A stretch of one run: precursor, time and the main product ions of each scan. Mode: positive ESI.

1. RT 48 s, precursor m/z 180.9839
95.901/2827,
98.958/2463,
100.934/3115,
101.005/9999,
102.089/2463,
116.931/2463

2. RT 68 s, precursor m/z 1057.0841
76.929/1774,
136.074/3144,
234.048/2661,
433.930/2258,
453.950/2903,
645.698/2016,
657.965/2500,
671.265/2419,
700.986/2661,
732.697/3305,
742.677/1854,
749.641/3547,
806.670/2500,
833.545/2822,
838.834/1936,
857.164/403,
867.477/5405,
944.000/9999,
945.007/2258,
949.791/726

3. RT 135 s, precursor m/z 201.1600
99.966/3982,
101.119/3610,
134.938/3796,
159.145/4260,
167.070/2871,
174.974/9999,
184.114/4907

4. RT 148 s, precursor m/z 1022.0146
107.963/2500,
329.671/403,
445.138/2419,
572.655/2500,
583.018/2419,
620.800/1693,
631.058/1532,
656.703/2339,
676.684/2016,
683.843/2178,
754.711/1612,
789.961/2178,
943.975/9999,
945.017/2661,
947.025/1936

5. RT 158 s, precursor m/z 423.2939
97.074/823,
130.890/3176,
157.195/2529,
183.202/2824,
186.914/1999,
195.064/2353,
208.038/1765,
223.142/9999,
224.145/1177,
244.814/2529,
257.078/1765,
258.881/2763,
270.895/765,
280.872/2529,
295.180/1882,
300.025/588,
335.200/1882,
403.738/3000

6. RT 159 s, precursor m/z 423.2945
93.074/3000,
99.908/2263,
125.969/2527,
135.881/1526,
170.208/2895,
173.965/2053,
187.928/1578,
198.888/1578,
223.140/9999,
224.139/3105,
307.242/579,
324.891/1999,
337.181/2263

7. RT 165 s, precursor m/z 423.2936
62.022/532,
130.977/975,
140.986/798,
143.884/1086,
169.099/931,
184.990/820,
199.037/710,
221.078/554,
223.104/665,
223.141/9999,
223.211/377,
224.134/953,
224.757/355,
225.150/1352,
240.856/975,
244.129/554,
245.110/222,
256.010/1153,
275.895/1086,
281.911/1153,
284.900/510,
313.195/1108,
318.953/222,
381.105/887

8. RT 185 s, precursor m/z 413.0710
103.101/2754,
107.983/1160,
132.011/2319,
137.129/3188,
178.994/2391,
195.796/1883,
198.933/2754,
200.013/3044,
213.031/3405,
213.089/3188,
218.028/9999,
219.026/2610,
232.026/3188,
236.003/1957,
238.007/1883,
238.031/2174,
256.096/507,
261.169/3115,
295.190/1449,
358.170/2246,
371.218/2463,
377.194/1377,
395.071/3261

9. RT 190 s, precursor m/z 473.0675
105.952/1289,
147.933/2031,
227.934/1719,
243.796/859,
244.892/1758,
247.775/1289,
248.027/9999,
249.027/1601,
249.171/1055,
250.036/1445,
250.111/469,
250.962/547,
253.982/664,
306.876/1328,
310.920/1797,
311.198/1484,
313.748/1680,
314.203/508,
318.938/1289,
325.207/1328,
333.831/1367,
357.011/1328,
358.932/1680,
392.875/1484

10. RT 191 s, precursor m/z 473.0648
127.927/1571,
145.078/800,
248.024/9999,
249.035/1714,
250.124/314,
251.804/571,
266.923/1428,
268.995/800,
305.090/1200,
306.130/685,
308.328/314,
336.907/714,
380.883/972,
385.090/1285,
396.068/600,
402.843/857,
403.994/1171,
454.208/1285

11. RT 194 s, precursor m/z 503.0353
120.064/828,
134.938/1622,
198.998/828,
209.151/1059,
222.136/994,
234.992/1655,
248.026/9999,
248.277/298,
249.035/1688,
250.868/1457,
266.023/795,
277.109/1225,
278.005/1556,
278.812/331,
279.906/1225,
281.991/1027,
300.294/795,
305.316/2318,
309.847/1092,
309.998/894,
326.997/1092,
368.868/1225,
388.943/795,
402.656/1027,
417.195/1027,
462.860/1324,
484.282/927

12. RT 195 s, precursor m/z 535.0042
116.104/3147,
177.122/2656,
202.130/2798,
221.093/2798,
250.956/2798,
253.063/2027,
256.893/2378,
257.024/2727,
275.016/2378,
277.997/9999,
279.991/5942,
280.063/3427,
280.996/2447,
282.045/2307,
298.009/2517,
363.031/3776,
374.883/1888,
380.053/2588,
388.743/2798,
393.850/350,
396.798/1678,
400.864/1678,
418.269/2237,
475.818/2727,
492.932/1399,
494.922/2517,
522.047/2517

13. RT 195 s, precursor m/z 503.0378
110.039/1999,
186.194/2055,
246.161/1555,
247.077/1555,
247.781/1944,
248.028/9999,
248.198/1222,
248.240/1611,
248.292/833,
249.030/3000,
249.904/500,
250.168/1055,
256.992/833,
278.004/2722,
295.909/1111,
302.921/2110,
314.902/1666,
329.402/2722,
336.999/3110,
366.761/1722,
374.747/833,
376.873/1777,
388.915/444,
406.655/1500,
417.215/1666,
421.213/2333

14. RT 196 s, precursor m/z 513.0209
47.059/648,
71.100/695,
117.133/1157,
123.117/856,
160.976/741,
165.029/671,
171.973/972,
173.845/995,
173.968/903,
178.960/995,
191.093/972,
210.977/787,
212.808/787,
212.982/1203,
213.982/1666,
217.755/1227,
220.034/949,
243.067/718,
256.013/9999,
257.012/1088,
258.012/9071,
258.059/879,
260.002/1412,
268.933/995,
288.110/1134,
288.144/879,
288.168/810,
340.909/671,
347.415/1319,
350.132/1134,
375.441/1157,
384.895/833,
389.980/879,
393.186/695,
429.278/695,
435.955/972

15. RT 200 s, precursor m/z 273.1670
45.923/2417,
102.994/3845,
107.963/5053,
114.088/2636,
138.185/4834,
140.049/4943,
155.001/4943,
156.086/4943,
161.026/3845,
169.085/3515,
170.089/4724,
171.092/4284,
181.091/4284,
183.104/9999,
185.122/8349,
191.095/3405,
196.125/4724,
197.110/5825,
198.936/4834,
209.030/4394,
211.139/3625,
212.132/3735,
212.213/2087,
226.149/4065,
227.123/4834,
227.159/3955,
228.066/5165,
254.160/3625,
258.052/6591,
265.861/549,
270.073/5493,
271.065/1208,
271.174/3296

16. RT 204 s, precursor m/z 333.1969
94.063/1322,
143.074/2727,
144.080/8881,
168.078/1551,
173.068/1322,
174.086/1268,
180.079/2092,
181.087/1255,
182.092/1647,
194.095/2253,
204.076/1660,
207.102/1498,
208.106/1620,
218.096/1241,
221.106/2456,
230.092/1255,
231.098/1268,
233.114/1673,
234.115/2051,
249.130/2700,
257.145/1849,
259.122/1282,
261.132/1687,
273.132/1255,
276.141/2119,
283.154/1241,
286.138/1268,
287.160/1241,
291.147/9999,
292.158/2226,
297.139/1295,
297.166/1484,
304.177/1241,
305.167/3049,
312.170/6479,
312.673/2159

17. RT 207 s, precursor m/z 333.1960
76.959/1422,
130.062/1582,
145.056/1628,
145.085/3278,
178.903/1445,
180.077/1651,
182.097/2408,
192.077/1881,
209.888/1490,
217.084/1651,
220.113/1697,
223.113/1675,
230.114/1605,
234.114/1811,
235.109/1467,
244.108/1537,
247.115/2018,
256.125/2636,
258.128/1628,
261.128/1628,
263.131/1766,
268.140/2408,
273.142/1490,
276.144/2776,
277.146/3349,
282.153/2293,
283.144/2661,
291.146/4953,
295.118/1720,
297.163/1467,
299.163/1903,
311.155/1537,
312.169/9999,
312.672/5043,
313.167/3235,
318.167/1582

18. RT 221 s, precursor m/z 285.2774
90.970/2396,
96.084/2917,
115.055/4062,
117.070/2396,
131.963/2551,
132.054/3281,
132.962/2605,
143.007/2605,
153.081/2240,
154.071/2240,
156.945/2551,
163.165/2240,
165.062/3957,
178.074/3957,
178.131/2917,
179.085/5000,
180.935/2240,
185.114/2656,
188.067/2291,
190.076/2291,
191.082/9999,
192.087/2240,
196.110/3125,
197.115/3957,
202.077/5678,
203.083/2551,
203.102/2447,
204.093/6303,
215.081/7602,
216.094/4375,
229.100/3542,
240.097/2344,
241.100/2344,
245.131/2551,
272.832/2812,
273.154/2500

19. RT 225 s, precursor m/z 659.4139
165.080/852,
205.049/1211,
206.134/1435,
217.109/852,
220.947/2108,
221.128/807,
237.259/1929,
244.870/1614,
269.907/2287,
283.862/1390,
296.917/1793,
297.871/1972,
304.886/1435,
319.923/628,
323.225/1749,
326.360/1614,
328.857/1435,
344.852/2331,
357.662/448,
382.851/3586,
422.902/1972,
475.752/1211,
477.272/9999,
478.272/2690,
479.288/1390,
492.989/942,
499.818/1704,
502.768/942,
507.954/897,
512.756/1525,
530.760/1031,
581.314/2063,
626.357/1390,
656.352/1525

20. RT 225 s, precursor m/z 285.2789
94.068/2076,
95.074/1869,
96.081/1903,
99.126/1488,
103.008/1592,
117.068/1626,
117.962/1557,
127.969/1730,
141.066/1592,
152.059/2595,
152.081/1869,
153.066/1522,
165.067/1799,
178.079/4877,
182.107/1522,
190.079/2907,
191.040/1661,
191.085/9999,
194.101/1833,
196.116/1626,
198.126/1488,
202.078/4326,
202.104/2076,
203.084/3840,
204.094/4255,
205.099/3911,
207.115/1522,
212.141/1522,
215.087/9618,
216.087/1730,
227.088/1488,
229.103/2595,
230.160/1488,
242.103/1626,
245.131/3391,
257.116/1488

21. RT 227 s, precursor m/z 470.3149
85.907/680,
109.922/724,
110.095/636,
118.042/1118,
153.057/965,
154.932/614,
167.078/1031,
170.091/768,
174.896/1031,
186.014/724,
191.084/1776,
198.989/811,
216.095/1031,
217.095/987,
219.108/965,
231.115/811,
237.142/1075,
253.722/833,
254.217/658,
259.015/855,
269.005/746,
271.203/965,
288.107/921,
288.172/9999,
289.178/1974,
290.093/570,
290.176/877,
313.152/1031,
347.971/548,
360.849/702,
360.917/899,
364.446/658,
373.865/1031,
400.007/899,
413.215/636,
437.494/614

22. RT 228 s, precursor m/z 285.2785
91.052/1650,
96.083/2553,
97.084/998,
102.087/1036,
103.052/1075,
107.989/1190,
108.080/940,
114.987/921,
115.051/1900,
117.070/1152,
128.062/998,
129.066/1496,
141.067/1612,
149.060/1094,
152.060/1727,
165.071/1535,
166.084/921,
178.079/1689,
179.085/1344,
185.120/959,
191.085/9999,
192.990/921,
196.111/1766,
202.077/4511,
203.085/2035,
204.094/5356,
205.098/3398,
215.084/4528,
215.125/959,
217.097/2438,
225.150/979,
227.975/959,
228.091/1362,
229.102/2264,
231.112/2112,
253.912/1171

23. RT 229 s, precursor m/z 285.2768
50.947/1062,
96.082/2146,
117.068/1726,
117.118/1239,
127.935/1327,
128.062/1128,
130.063/1327,
139.057/1106,
141.071/1062,
152.063/1792,
153.064/2080,
165.066/1527,
175.048/1217,
178.076/1881,
179.086/2654,
190.074/1416,
191.083/9999,
192.083/1836,
195.097/1350,
196.110/1726,
197.122/1903,
197.938/1062,
202.076/3562,
203.049/1040,
203.080/4138,
204.095/2389,
205.097/2279,
215.085/8739,
216.095/1372,
217.100/2700,
225.931/1150,
228.090/1150,
229.103/1172,
230.105/1172,
245.128/1128,
252.879/1194

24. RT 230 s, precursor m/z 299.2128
97.937/2442,
100.985/2614,
102.909/2500,
109.863/3239,
123.975/3181,
149.963/2556,
154.066/3069,
155.026/2329,
170.107/2442,
176.971/2898,
178.957/2386,
182.092/7045,
182.991/2386,
183.101/2500,
184.109/4375,
185.119/8861,
185.906/2556,
186.132/3181,
194.037/2614,
196.111/9999,
197.098/2442,
198.125/5000,
199.130/3635,
203.005/2614,
210.124/2329,
212.142/7841,
213.145/3125,
215.110/2386,
221.086/2329,
226.161/2954,
231.938/3239,
251.154/3352,
254.205/2954,
255.984/2671,
282.994/2442,
299.214/3408

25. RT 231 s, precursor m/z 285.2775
85.985/718,
96.081/2298,
117.069/704,
123.159/804,
128.055/1063,
129.069/718,
152.058/762,
153.070/762,
165.069/1250,
167.083/1666,
178.076/1609,
179.085/1365,
182.099/718,
183.172/762,
184.119/1379,
189.070/1451,
190.051/790,
190.072/1954,
191.084/9999,
194.095/1092,
196.110/1494,
202.075/3820,
203.085/1710,
204.058/718,
204.088/2988,
205.100/1537,
215.084/4052,
216.091/2040,
217.100/2944,
218.107/733,
228.093/1695,
228.824/790,
229.098/2400,
241.096/1120,
244.106/747,
246.164/704

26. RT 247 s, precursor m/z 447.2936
157.025/1673,
173.037/1315,
198.075/2270,
198.970/1274,
203.967/1633,
222.141/1753,
236.061/1036,
248.923/796,
253.174/1474,
257.129/1434,
258.171/1036,
284.873/1235,
294.900/1434,
323.225/3227,
340.964/1195,
354.095/1793,
426.737/1274,
436.184/597,
447.293/9999

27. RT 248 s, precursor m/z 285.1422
94.063/457,
96.081/1390,
115.054/835,
117.071/393,
128.062/575,
129.069/977,
141.068/742,
152.064/555,
153.069/1105,
165.072/1488,
167.085/698,
178.076/1778,
179.085/1611,
182.092/413,
189.070/1120,
190.076/1199,
191.084/9999,
196.110/977,
202.079/1954,
203.086/1778,
204.091/1252,
213.066/413,
214.877/349,
215.084/3718,
216.091/1886,
217.099/2274,
226.079/481,
227.082/408,
228.090/481,
229.098/609,
230.107/977,
231.113/422,
241.098/698,
242.102/447,
243.108/403,
245.128/506

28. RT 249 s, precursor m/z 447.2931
91.071/1280,
97.088/1120,
106.062/1200,
137.090/1120,
140.047/1280,
153.028/906,
157.108/1013,
158.924/720,
162.921/1093,
177.130/1173,
196.764/1067,
202.101/1120,
207.837/906,
217.931/906,
231.112/1200,
237.075/880,
240.924/1227,
241.048/1254,
256.727/1040,
275.994/1067,
286.019/800,
288.171/1040,
288.195/586,
297.092/1147,
328.074/880,
329.211/773,
334.952/267,
338.924/800,
343.187/987,
343.254/1067,
404.879/320,
405.252/293,
444.319/853,
444.747/1040,
447.289/9999

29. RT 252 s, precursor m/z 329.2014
87.896/2464,
93.954/2186,
94.064/2047,
115.049/2186,
122.103/1442,
129.062/1814,
141.066/1907,
167.096/1256,
171.011/1628,
174.893/1675,
179.082/2605,
182.938/2047,
185.104/1488,
191.083/9999,
197.129/2140,
202.087/2418,
203.084/1302,
204.084/1907,
215.009/2605,
215.088/1534,
222.129/1814,
228.087/1675,
230.099/2186,
231.121/1907,
243.116/1767,
244.117/1628,
245.128/2232,
258.043/1721,
260.928/1953,
284.973/2186,
287.749/2186,
288.176/4790,
289.172/1860,
290.182/1907,
292.151/1395,
296.163/1581

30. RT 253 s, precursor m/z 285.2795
45.954/886,
94.072/771,
96.082/1171,
115.053/1371,
117.068/1943,
129.069/1443,
134.979/800,
141.066/1443,
143.870/814,
152.059/1128,
153.067/1171,
155.078/714,
165.064/1057,
167.081/1385,
178.078/2285,
179.119/785,
185.115/1257,
190.073/1086,
190.158/800,
191.085/9999,
194.102/757,
196.112/1671,
197.114/1272,
202.080/4543,
202.940/800,
203.087/1728,
204.095/1328,
211.943/743,
215.083/2671,
216.094/1899,
217.101/2800,
228.100/757,
229.100/1428,
230.111/1400,
243.105/757,
283.283/743

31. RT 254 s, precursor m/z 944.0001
137.958/1493,
165.090/3532,
167.104/1940,
209.156/1692,
239.089/1294,
303.202/2488,
304.979/348,
305.104/945,
317.160/2040,
350.881/1542,
404.907/1592,
442.082/2986,
443.527/2239,
455.091/2685,
455.287/9999,
456.298/4428,
477.284/2837,
493.240/1940,
493.298/1244,
494.254/6020,
495.242/2040,
511.779/796,
549.899/1443,
576.123/1841,
775.317/398,
895.378/2239,
941.068/1642

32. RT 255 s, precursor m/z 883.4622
224.068/2312,
226.952/1457,
292.931/1256,
339.103/1658,
350.859/1608,
356.075/1256,
367.924/1356,
426.865/603,
431.164/2412,
462.021/1507,
476.351/1306,
477.272/9999,
478.267/2915,
478.280/1909,
480.256/1608,
481.264/1156,
502.866/1507,
511.256/1809,
525.846/1055,
558.159/1055,
581.131/1356,
581.587/2060,
595.435/2512,
656.698/1557,
669.800/1105,
691.589/1658,
692.222/1507,
699.684/1356,
705.376/553,
719.257/2210,
723.823/1256,
734.081/1306,
743.636/854,
762.155/754,
773.982/1507,
796.632/1909

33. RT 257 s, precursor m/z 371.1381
58.935/2558,
115.049/2093,
120.076/3488,
133.086/2384,
135.084/2441,
142.062/8485,
143.072/4011,
145.973/2617,
154.061/4069,
160.076/3662,
160.096/2325,
167.082/4128,
172.074/2617,
175.122/2617,
182.072/2790,
183.066/3139,
185.077/3430,
186.047/2907,
195.070/2325,
202.110/2558,
206.102/2849,
211.052/2441,
212.068/2209,
229.065/2441,
239.163/2151,
282.151/2441,
294.961/2732,
310.089/3139,
325.131/4187,
326.116/2558,
327.152/3139,
342.071/2209,
352.785/2267,
353.122/9999,
354.123/4301,
355.140/2500

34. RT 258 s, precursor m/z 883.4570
122.059/1808,
230.015/2993,
316.844/1977,
323.894/1468,
348.874/1921,
408.218/2259,
415.951/2993,
425.451/1356,
469.892/1299,
471.092/1468,
473.108/1356,
477.151/1356,
477.272/9999,
477.334/1356,
477.877/1921,
478.274/7514,
478.896/1299,
492.110/1356,
505.141/1582,
520.760/1808,
554.666/1808,
559.683/1468,
574.800/1299,
576.754/2259,
598.742/2541,
616.191/1638,
634.156/1582,
639.078/1977,
647.716/2259,
661.778/2147,
674.899/1638,
707.715/1299,
713.009/1582,
747.413/1752,
751.772/2712,
795.689/1808

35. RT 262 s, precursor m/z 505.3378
107.055/7882,
125.092/7499,
158.062/2693,
188.004/7691,
231.076/6154,
231.851/6345,
234.989/8462,
243.054/9999,
244.785/4808,
249.900/7308,
287.013/6345,
305.862/5959,
305.995/4231,
306.019/2693,
318.913/5959,
333.860/8845,
334.854/7117,
336.803/2307,
337.254/5385,
342.664/5768,
344.904/5959,
349.265/6731,
353.121/5959,
359.154/6345,
363.137/7882,
363.380/8653,
383.872/5385,
409.248/5768,
412.981/8073,
427.835/5768,
487.278/8271,
487.326/8845,
497.560/6925,
502.969/7499

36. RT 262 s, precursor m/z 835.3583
215.111/707,
227.027/707,
233.098/1111,
241.975/1010,
343.180/581,
393.024/884,
402.356/1161,
411.256/657,
427.980/530,
429.169/9999,
429.768/555,
430.174/3559,
430.289/757,
431.171/2802,
432.163/959,
432.170/2046,
433.163/859,
475.196/1288,
476.881/757,
487.757/757,
490.989/707,
502.911/1111,
522.069/1035,
540.803/555,
550.959/783,
576.151/581,
598.756/1086,
604.385/757,
614.660/1363,
620.775/682,
631.032/757,
633.044/1161,
664.073/783,
699.541/859,
720.057/934,
775.477/707

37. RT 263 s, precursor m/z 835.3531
175.104/947,
195.092/565,
258.023/528,
301.143/547,
312.252/547,
313.212/638,
342.192/692,
367.714/856,
375.757/547,
417.159/874,
424.097/619,
427.272/674,
427.502/710,
427.663/965,
427.770/674,
428.915/655,
429.172/9999,
429.788/510,
430.165/2988,
430.211/947,
431.168/3188,
432.147/911,
432.173/619,
433.776/601,
436.812/528,
501.729/674,
529.142/820,
593.595/547,
597.763/838,
616.107/565,
679.841/528,
687.147/710,
692.725/583,
699.752/747,
739.072/565,
744.960/765

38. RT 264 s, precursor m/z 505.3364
103.044/465,
117.088/394,
213.104/424,
236.202/343,
237.080/364,
243.902/323,
249.149/364,
267.180/444,
271.160/485,
272.910/404,
278.980/384,
301.008/343,
303.156/343,
312.863/434,
317.078/343,
324.952/465,
325.716/465,
331.862/333,
334.336/616,
335.064/384,
339.227/353,
365.438/414,
373.196/384,
395.684/424,
402.148/444,
405.948/333,
411.812/333,
432.794/353,
433.063/374,
435.444/485,
437.173/374,
464.402/545,
468.115/424,
470.405/394,
500.427/333,
505.332/9999

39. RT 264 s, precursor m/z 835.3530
51.976/1038,
233.089/727,
234.973/484,
236.746/554,
291.345/727,
299.187/831,
301.125/761,
301.205/744,
313.099/657,
316.178/623,
357.146/519,
363.243/831,
385.117/467,
414.284/502,
429.170/9999,
429.958/657,
430.172/2680,
431.165/1955,
432.163/744,
432.198/917,
432.790/796,
468.740/484,
469.145/761,
494.806/588,
534.714/571,
538.412/623,
552.731/554,
563.149/484,
582.585/640,
586.839/536,
588.750/536,
653.681/467,
667.108/484,
676.958/588,
713.066/605,
764.755/761

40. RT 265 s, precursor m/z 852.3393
157.075/1755,
177.092/3969,
211.040/2595,
288.945/2824,
355.054/3664,
371.721/3130,
376.900/3510,
384.871/1603,
407.209/2671,
409.187/2824,
429.141/2671,
429.168/4350,
431.171/2749,
432.910/2367,
441.307/2060,
445.161/9999,
446.164/3205,
447.142/2519,
447.171/6108,
448.132/2137,
469.106/3130,
472.908/2595,
474.862/2137,
536.036/2824,
536.156/1832,
537.041/2290,
549.166/1527,
593.633/1680,
629.902/3359,
670.355/3054,
675.969/3054,
700.615/2900,
705.528/1680,
766.964/1603,
807.995/2367,
808.982/2442

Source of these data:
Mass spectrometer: maXis
Preparation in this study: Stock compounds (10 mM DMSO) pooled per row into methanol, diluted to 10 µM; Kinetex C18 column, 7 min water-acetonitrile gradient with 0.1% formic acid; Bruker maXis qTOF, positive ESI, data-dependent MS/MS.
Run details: extract: methanol; run type: standard; dose: 10 µM
Study: NIH Pharmacologically Active Library
Repository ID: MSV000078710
